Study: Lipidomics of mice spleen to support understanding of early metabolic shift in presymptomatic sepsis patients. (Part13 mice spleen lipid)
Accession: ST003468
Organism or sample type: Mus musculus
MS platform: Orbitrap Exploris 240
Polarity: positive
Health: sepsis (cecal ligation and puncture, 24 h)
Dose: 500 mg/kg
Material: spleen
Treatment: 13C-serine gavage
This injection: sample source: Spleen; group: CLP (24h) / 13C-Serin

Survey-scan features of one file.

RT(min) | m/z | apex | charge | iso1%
0.72 | 393.286 | 6.4e6 | 1 | 27
0.72 | 267.001 | 5.9e6 | - | -
0.73 | 460.269 | 1.6e8 | 1 | 29
0.73 | 449.348 | 1.6e7 | 1 | 30
0.73 | 652.304 | 1.3e7 | 1 | 37
0.73 | 619.283 | 7.0e6 | 1 | 42
0.75 | 415.211 | 6.7e8 | 1 | 27
0.75 | 488.301 | 3.3e8 | 1 | 30
0.75 | 432.238 | 2.0e8 | 1 | 26
0.75 | 474.285 | 4.2e7 | 1 | 35
0.75 | 846.442 | 2.7e7 | 1 | 53
0.75 | 202.078 | 2.3e7 | 1 | 9
0.75 | 453.167 | 2.2e7 | 1 | 27
0.75 | 281.138 | 1.6e7 | 1 | 18
0.75 | 458.253 | 1.3e7 | 1 | 30
0.75 | 295.118 | 9.5e6 | 1 | 24
0.75 | 397.201 | 9.3e6 | 1 | 23
0.75 | 299.121 | 8.6e6 | 1 | 16
0.75 | 437.193 | 8.0e6 | 1 | 25
0.75 | 502.316 | 5.4e6 | 1 | 38
0.75 | 867.372 | 5.1e6 | 1 | 56
0.78 | 250.119 | 2.5e7 | 1 | 12
0.82 | 390.219 | 1.0e7 | 1 | 22
0.85 | 288.253 | 1.2e7 | 1 | 17
0.87 | 245.111 | 1.2e7 | 1 | 14
0.89 | 223.064 | 5.8e6 | - | -
0.90 | 266.150 | 5.4e6 | 1 | 14
0.90 | 506.267 | 4.9e6 | 1 | 32
0.94 | 288.253 | 1.5e7 | 1 | 18
1.00 | 568.340 | 8.0e6 | 1 | 34
1.05 | 544.340 | 2.6e7 | 1 | 31
1.05 | 702.500 | 4.8e6 | 1 | 42
1.07 | 297.082 | 7.1e7 | - | -
1.07 | 223.064 | 4.9e7 | - | -
1.07 | 389.112 | 3.9e7 | 1 | 30
1.07 | 299.062 | 3.0e7 | 1 | 20
1.07 | 371.101 | 2.2e7 | 1 | 32
1.07 | 298.082 | 1.6e7 | - | -
1.07 | 299.078 | 1.0e7 | 1 | 13
1.07 | 225.043 | 8.5e6 | - | -
1.07 | 658.474 | 6.6e6 | 1 | 32
1.07 | 225.061 | 5.4e6 | - | -
1.08 | 520.340 | 2.4e7 | 1 | 30
1.08 | 411.094 | 8.8e6 | 1 | 33
1.08 | 281.051 | 8.3e6 | - | -
1.08 | 224.062 | 6.8e6 | 1 | 8
1.08 | 427.068 | 6.8e6 | 1 | 33
1.09 | 434.170 | 1.1e7 | 1 | 33
1.09 | 614.448 | 8.2e6 | 1 | 31
1.09 | 502.293 | 8.0e6 | 1 | 28
1.10 | 570.421 | 7.1e6 | 1 | 30
1.13 | 526.395 | 6.3e6 | 1 | 30
1.13 | 424.342 | 4.7e6 | 1 | 30
1.24 | 282.279 | 5.1e6 | 1 | 22
1.30 | 330.337 | 1.9e7 | 1 | 22
1.32 | 400.342 | 3.6e7 | 1 | 25
1.33 | 522.355 | 9.4e6 | 1 | 27
1.36 | 496.340 | 5.2e7 | 1 | 28
1.37 | 317.247 | 8.8e6 | 1 | 22
1.40 | 426.358 | 1.5e7 | 1 | 28
1.42 | 463.130 | 2.9e8 | 1 | 40
1.42 | 371.101 | 1.5e8 | 1 | 30
1.42 | 297.082 | 1.3e8 | - | -
1.42 | 223.064 | 1.1e8 | - | -
1.42 | 445.120 | 1.1e8 | 1 | 40
1.42 | 508.188 | 6.3e7 | 1 | 44
1.42 | 480.157 | 6.1e7 | 1 | 38
1.42 | 299.062 | 5.3e7 | - | -
1.42 | 299.078 | 1.7e7 | 1 | 16
1.42 | 529.399 | 1.5e7 | 1 | 31
1.42 | 224.062 | 1.4e7 | 1 | 9
1.42 | 225.043 | 1.4e7 | - | -
1.42 | 202.078 | 1.2e7 | 1 | 16
1.42 | 225.060 | 1.2e7 | - | -
1.42 | 429.089 | 6.4e6 | 1 | 33
1.42 | 511.186 | 6.0e6 | 1 | 32
1.43 | 298.082 | 2.8e7 | - | -
1.43 | 355.070 | 2.1e7 | 1 | 27
1.43 | 485.112 | 1.9e7 | 1 | 42
1.43 | 501.086 | 1.6e7 | 1 | 38
1.43 | 281.051 | 1.6e7 | - | -
1.43 | 300.061 | 1.0e7 | - | -
1.43 | 522.204 | 7.9e6 | 1 | 42
1.43 | 467.125 | 7.1e6 | 1 | 26
1.43 | 301.058 | 6.5e6 | 1 | 21
1.44 | 604.363 | 1.3e7 | 1 | 45
1.44 | 531.274 | 7.0e6 | 1 | 34
1.45 | 510.186 | 1.8e7 | - | -
1.57 | 654.332 | 8.6e6 | 1 | 38
1.83 | 358.368 | 3.8e7 | 1 | 24
1.87 | 428.373 | 1.0e7 | 1 | 27
1.92 | 524.371 | 2.5e7 | 1 | 30
2.00 | 582.207 | 8.8e7 | 1 | 48
2.00 | 559.131 | 1.5e7 | 1 | 44
2.00 | 315.093 | 8.4e6 | 1 | 33
2.00 | 224.063 | 5.1e6 | - | -
2.00 | 298.347 | 4.7e6 | - | -
2.02 | 554.176 | 7.6e8 | 1 | 53
2.02 | 371.101 | 6.9e8 | 1 | 31
2.02 | 537.149 | 1.8e8 | 1 | 50
